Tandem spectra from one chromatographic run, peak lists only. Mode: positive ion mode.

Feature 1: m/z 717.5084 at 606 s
- 715.8093: 1000
- 715.5436: 89
- 715.4813: 868
- 714.5963: 137
- 713.6512: 75
- 710.6605: 73
- 679.0225: 75
- 663.4428: 124
- 640.9507: 97
- 607.3950: 73
- 551.3384: 132
- 526.3824: 108
- 472.3065: 75
- 444.7363: 70
- 380.2460: 75
- 369.1471: 70
- 344.2292: 108
- 324.8815: 94
- 324.1525: 70
- 306.2007: 89
- 303.1506: 78
- 277.1569: 99
- 247.1473: 73
- 189.0089: 75
- 175.1317: 73
- 173.0815: 78
- 158.9661: 73
- 117.0969: 116

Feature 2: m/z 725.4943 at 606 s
- 725.4941: 154
- 723.4865: 48
- 723.3434: 21
- 687.4485: 86
- 686.4405: 454
- 685.5290: 34
- 685.4371: 1000
- 664.4634: 64
- 663.4427: 87
- 608.3790: 26
- 551.3602: 24
- 551.3303: 29
- 495.2668: 57
- 439.2029: 30

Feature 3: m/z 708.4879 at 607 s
- 706.8802: 49
- 706.8161: 871
- 706.6617: 38
- 706.5603: 75
- 706.4835: 979
- 706.1482: 1000
- 706.0217: 57
- 705.8058: 35
- 687.2920: 35
- 664.4717: 53
- 663.4438: 147
- 612.4240: 38
- 607.3964: 43
- 560.3692: 37
- 551.3318: 46
- 506.3400: 35
- 495.2643: 43
- 481.3220: 44
- 415.2440: 35
- 358.8855: 52
- 355.2741: 41
- 328.2043: 35
- 323.1791: 35
- 260.9464: 37
- 255.1270: 34
- 209.0787: 50
- 101.1067: 46
- 101.0577: 49

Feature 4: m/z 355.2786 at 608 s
- 355.2806: 1000
- 353.3021: 50
- 353.2650: 161
- 353.2380: 62
- 310.0077: 53
- 228.0945: 65
- 226.9562: 50
- 218.0810: 43
- 175.9819: 43
- 169.0416: 48
- 153.1306: 58
- 132.9880: 48
- 78.9780: 74

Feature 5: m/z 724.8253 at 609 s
- 724.8246: 363
- 723.1559: 67
- 723.0488: 45
- 722.0561: 48
- 721.5123: 57
- 709.2028: 48
- 706.1907: 48
- 686.4436: 330
- 685.4359: 1000
- 672.4031: 54
- 665.4634: 45
- 664.4534: 44
- 663.4508: 157
- 649.0190: 49
- 495.2748: 49
- 441.3249: 54
- 415.2226: 44
- 409.2636: 67
- 407.1935: 51
- 383.1461: 57
- 370.2404: 49
- 358.8784: 47
- 351.2121: 42
- 338.2221: 44
- 307.1094: 51
- 273.6948: 48
- 253.0440: 49
- 214.1319: 47

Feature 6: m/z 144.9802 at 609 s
- 144.9819: 184
- 133.9613: 63
- 131.9639: 172
- 122.0181: 80
- 121.9654: 1000
- 119.9803: 43

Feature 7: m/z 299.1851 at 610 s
- 299.1837: 1000
- 297.2304: 90
- 297.2003: 45
- 257.1033: 90
- 253.1761: 104
- 195.1271: 68
- 194.1170: 88
- 189.0561: 62
- 188.0789: 76
- 184.8902: 88
- 133.9736: 51

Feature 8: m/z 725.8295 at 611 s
- 725.8302: 1000
- 724.2145: 35
- 724.1637: 67
- 723.4863: 29
- 723.1656: 31
- 720.6364: 28
- 706.4814: 33
- 700.5170: 40
- 686.4380: 149
- 685.4357: 209
- 641.9356: 49
- 623.4395: 29
- 621.1990: 28
- 548.2333: 28
- 495.0975: 26
- 487.3259: 25
- 438.2743: 26
- 380.7424: 28
- 313.2015: 31
- 309.1937: 25
- 273.1848: 48
- 267.1756: 26
- 251.1919: 28
- 247.8282: 55
- 215.1405: 32
- 176.1385: 30
- 101.0956: 43
- 97.0605: 27

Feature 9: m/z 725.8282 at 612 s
- 725.8319: 1000
- 724.0014: 35
- 723.7173: 64
- 723.5062: 57
- 691.4929: 33
- 688.9288: 41
- 687.4409: 30
- 686.4487: 131
- 685.4380: 394
- 684.9944: 30
- 661.4319: 31
- 655.5627: 43
- 640.9393: 31
- 636.4662: 28
- 593.3582: 29
- 554.3705: 32
- 496.3546: 38
- 459.2763: 32
- 408.2760: 47
- 314.2041: 33
- 305.8756: 27
- 269.0111: 31
- 250.1548: 34
- 247.8289: 31
- 244.1638: 53
- 157.1281: 55
- 123.0413: 32
- 118.0933: 27

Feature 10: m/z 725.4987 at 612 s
- 725.4938: 1000
- 723.9928: 32
- 723.8640: 80
- 723.0993: 51
- 722.4983: 32
- 721.2402: 33
- 720.2911: 39
- 710.5112: 38
- 709.4811: 39
- 687.4531: 34
- 686.4411: 112
- 685.4340: 284
- 685.2281: 33
- 663.4445: 37
- 601.3810: 38
- 583.4016: 37
- 556.1437: 36
- 553.4102: 42
- 519.3220: 41
- 487.3218: 30
- 363.9326: 44
- 308.9980: 34
- 247.8316: 49
- 228.8285: 39
- 215.1474: 38
- 186.1475: 43
- 87.0426: 45

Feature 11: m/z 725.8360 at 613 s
- 725.8293: 1000
- 723.5055: 58
- 718.5025: 20
- 693.4489: 23
- 688.4188: 22
- 687.4394: 21
- 686.4444: 51
- 685.4426: 143
- 664.4800: 24
- 571.4121: 20
- 563.9213: 19
- 559.0110: 19
- 555.3635: 19
- 545.3664: 28
- 532.3386: 23
- 524.3460: 23
- 507.2296: 28
- 405.0847: 20
- 390.2175: 19
- 389.2556: 28
- 331.0145: 22
- 307.1613: 23
- 302.7153: 21
- 267.1699: 32
- 257.2021: 23
- 191.0141: 19
- 175.1325: 25
- 117.0928: 21

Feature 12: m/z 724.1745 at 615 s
- 724.1713: 411
- 722.1942: 299
- 721.9796: 234
- 721.8155: 402
- 721.5583: 411
- 721.5132: 365
- 721.4424: 355
- 720.8148: 327
- 720.5782: 262
- 720.1567: 234
- 713.3174: 271
- 709.2422: 383
- 686.4381: 561
- 685.4472: 1000
- 655.4073: 252
- 613.4208: 271
- 607.3957: 327
- 589.4418: 271
- 581.9703: 411
- 554.3571: 252
- 523.3704: 252
- 389.7543: 262
- 286.8593: 346
- 274.1861: 308
- 262.0258: 243
- 215.1446: 271
- 161.0980: 243
- 117.0909: 243

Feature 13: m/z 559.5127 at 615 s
- 559.5170: 1000
- 558.0068: 58
- 557.5014: 48
- 557.2469: 58
- 555.3953: 82
- 539.7764: 67
- 522.2673: 79
- 513.1674: 67
- 511.9937: 61
- 511.3226: 73
- 501.5107: 79
- 496.9867: 58
- 441.1649: 48
- 392.9953: 103
- 387.0529: 48
- 383.1639: 48
- 353.3257: 88
- 331.1852: 64
- 284.8643: 73
- 283.1194: 67
- 259.0757: 64
- 253.1053: 55
- 199.9948: 88
- 137.0615: 118
- 123.0382: 88
- 119.0076: 85
- 104.0070: 55

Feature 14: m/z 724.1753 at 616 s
- 722.5135: 265
- 722.0223: 294
- 721.5044: 245
- 720.4749: 520
- 719.1799: 284
- 704.4367: 235
- 702.0011: 294
- 686.4363: 873
- 686.4084: 726
- 685.4336: 1000
- 670.9561: 235
- 649.0886: 255
- 635.0900: 274
- 633.0049: 274
- 612.4093: 216
- 597.0357: 225
- 583.3937: 333
- 529.2127: 245
- 474.9844: 235
- 385.2243: 274
- 367.9694: 245
- 357.1482: 235
- 217.1418: 265
- 189.9784: 235
- 156.0731: 255
- 134.9998: 216

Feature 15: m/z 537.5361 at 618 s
- 537.5381: 534
- 535.3505: 81
- 535.2932: 59
- 494.9959: 69
- 489.8077: 127
- 471.1275: 83
- 447.8595: 59
- 405.2275: 81
- 368.9963: 83
- 336.8172: 66
- 327.3207: 64
- 299.3030: 189
- 297.0496: 54
- 284.2880: 86
- 283.2817: 159
- 282.2783: 1000
- 281.2961: 282
- 278.7880: 56
- 265.7935: 98
- 254.8872: 78
- 249.0282: 54
- 211.0719: 54
- 168.9855: 61
- 132.9853: 64
- 122.9877: 66
- 118.0962: 54
- 101.0681: 78
- 80.9501: 76

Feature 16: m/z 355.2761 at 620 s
- 355.2810: 1000
- 353.2894: 44
- 353.1970: 125
- 286.9775: 47
- 277.0051: 44
- 251.1225: 44
- 219.0991: 50
- 219.0238: 50
- 210.9952: 42
- 189.0113: 91
- 181.0449: 47
- 153.0520: 47
- 137.0556: 44
- 118.9557: 55
- 115.9626: 70

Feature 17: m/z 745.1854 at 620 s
- 745.1792: 1000
- 743.5049: 137
- 742.7502: 137
- 742.5239: 118
- 742.0311: 221
- 733.4775: 152
- 731.9596: 123
- 725.4959: 250
- 724.4945: 132
- 722.2177: 191
- 684.4473: 167
- 682.6227: 157
- 677.4290: 132
- 579.3474: 118
- 575.0505: 123
- 503.3234: 147
- 387.1981: 162
- 365.0985: 118
- 339.0492: 147
- 338.9129: 118
- 331.1930: 152
- 302.9369: 118
- 302.2294: 152
- 282.0399: 137
- 263.1500: 132
- 244.1635: 289
- 195.1057: 186
- 132.9850: 162

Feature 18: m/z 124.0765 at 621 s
- 83.0593: 781
- 82.0649: 1000

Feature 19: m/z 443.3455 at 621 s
- 441.4920: 433
- 441.3606: 730
- 441.3280: 1000
- 441.2449: 514
- 440.5114: 460
- 419.1042: 460
- 404.9782: 460
- 403.2173: 487
- 397.9642: 433
- 396.9905: 811
- 389.7148: 703
- 373.9017: 649
- 367.1820: 433
- 364.1401: 568
- 317.1003: 433
- 305.1793: 541
- 303.2574: 703
- 255.0909: 811
- 211.1498: 703
- 195.1191: 487
- 170.0208: 514
- 109.9694: 487
- 107.9636: 703
- 80.9453: 460

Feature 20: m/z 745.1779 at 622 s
- 745.1799: 1000
- 743.4979: 66
- 743.4506: 58
- 742.7910: 53
- 742.6230: 53
- 741.8082: 68
- 741.5718: 51
- 738.4372: 81
- 729.6646: 66
- 726.1422: 53
- 719.6350: 68
- 695.2270: 64
- 686.1513: 83
- 681.6941: 62
- 606.9501: 73
- 559.5125: 53
- 481.3658: 62
- 466.2927: 49
- 441.2069: 60
- 409.2645: 58
- 364.2527: 51
- 197.0905: 51
- 193.0852: 71
- 185.1122: 51
- 157.0999: 58
- 117.0922: 64
- 99.0807: 64
- 87.0416: 77

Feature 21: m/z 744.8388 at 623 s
- 744.8452: 1000
- 743.1948: 90
- 742.4963: 193
- 741.7045: 120
- 725.8453: 97
- 722.5206: 80
- 708.1779: 107
- 687.4869: 80
- 680.4663: 113
- 658.4625: 107
- 642.4315: 113
- 565.0708: 83
- 484.8070: 83
- 467.0088: 83
- 447.2983: 97
- 392.0442: 90
- 383.0608: 90
- 323.1526: 83
- 305.2109: 120
- 302.7440: 77
- 299.1037: 93
- 295.1233: 100
- 291.1239: 80
- 281.2416: 83
- 265.1618: 93
- 137.1085: 117
- 123.0402: 93
- 80.9478: 77

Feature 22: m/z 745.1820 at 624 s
- 745.1780: 1000
- 742.7656: 73
- 740.0273: 53
- 726.1522: 60
- 725.8384: 73
- 720.6927: 52
- 703.4644: 42
- 700.2354: 40
- 691.5686: 60
- 686.4533: 42
- 670.4417: 49
- 581.3119: 42
- 541.0728: 50
- 428.9949: 40
- 410.9865: 42
- 399.3791: 50
- 341.2082: 52
- 331.2228: 52
- 290.1541: 44
- 260.9549: 63
- 254.9459: 45
- 202.9871: 39
- 195.1014: 55
- 181.0812: 57
- 136.9144: 49
- 117.0928: 40
- 81.0307: 58

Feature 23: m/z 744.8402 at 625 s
- 744.8414: 1000
- 742.2723: 73
- 741.8679: 60
- 738.1846: 41
- 729.5118: 53
- 726.1641: 34
- 719.5129: 46
- 706.3111: 55
- 706.0557: 42
- 685.3973: 38
- 661.4661: 36
- 641.4476: 42
- 599.9015: 38
- 574.9454: 36
- 559.2568: 34
- 496.8345: 35
- 487.3191: 38
- 445.2640: 76
- 401.2271: 57
- 369.2563: 35
- 357.7861: 38
- 305.8726: 42
- 295.1771: 34
- 283.2689: 39
- 273.1836: 53
- 255.1554: 60
- 206.1393: 49
- 117.9596: 35

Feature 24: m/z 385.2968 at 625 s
- 385.2950: 1000
- 383.3406: 81
- 383.2811: 103
- 383.2138: 46
- 383.1416: 58
- 370.8622: 27
- 338.3372: 30
- 333.2694: 37
- 251.0840: 34
- 226.9482: 30
- 221.0814: 36
- 203.0483: 42
- 132.9943: 63
- 123.0360: 37

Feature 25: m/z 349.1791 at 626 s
- 349.1832: 1000
- 347.2041: 78
- 347.1735: 84
- 334.2199: 43
- 333.2021: 39
- 326.8955: 32
- 305.1291: 43
- 291.1981: 32
- 280.9844: 41
- 274.9006: 37
- 260.9828: 39
- 221.1204: 45
- 183.2078: 39
- 182.0766: 41
- 181.0441: 43
- 163.0013: 32
- 137.0600: 46
- 132.9762: 48

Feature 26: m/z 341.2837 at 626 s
- 339.2488: 778
- 322.1376: 667
- 312.9044: 815
- 297.1448: 852
- 294.9915: 703
- 273.1447: 815
- 247.0562: 963
- 231.8868: 888
- 203.0531: 703
- 197.1064: 888
- 184.9798: 703
- 163.1267: 1000
- 125.9806: 741
- 107.9664: 888

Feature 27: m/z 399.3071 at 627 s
- 399.3076: 1000
- 397.2970: 74
- 397.2371: 58
- 386.9986: 46
- 380.4250: 32
- 378.0075: 50
- 375.9886: 32
- 357.9828: 42
- 354.8478: 40
- 351.2032: 35
- 351.1760: 48
- 329.0029: 46
- 295.0969: 32
- 271.9397: 40
- 267.1288: 56
- 264.9333: 45
- 262.9448: 42
- 248.9142: 37
- 247.9374: 32
- 233.0826: 43
- 211.1155: 32
- 210.0853: 32
- 178.9613: 32
- 174.0990: 38
- 125.1101: 34
- 123.0370: 35
- 120.0759: 32
- 115.9604: 83

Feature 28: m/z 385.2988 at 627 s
- 383.2921: 679
- 383.2131: 1000
- 341.0996: 491
- 338.3470: 528
- 327.0067: 679
- 314.9194: 340
- 301.1892: 604
- 255.0990: 528
- 253.1396: 510
- 195.0580: 321
- 164.9127: 453
- 158.9605: 396
- 156.1475: 359
- 139.0734: 491
- 132.9637: 377

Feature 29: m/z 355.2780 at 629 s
- 355.2784: 1000
- 353.2782: 82
- 353.2169: 55
- 315.0111: 70
- 222.9800: 61
- 218.9126: 61
- 171.0500: 64
- 164.9896: 104
- 135.0423: 55
- 117.9624: 70

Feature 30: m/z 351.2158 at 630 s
- 351.2141: 553
- 349.1866: 1000
- 330.8573: 46
- 308.1425: 49
- 295.1593: 49
- 292.1791: 51
- 285.1266: 84
- 284.8024: 43
- 283.1462: 65
- 282.9832: 51
- 197.0072: 57
- 177.0459: 57
- 158.9638: 46
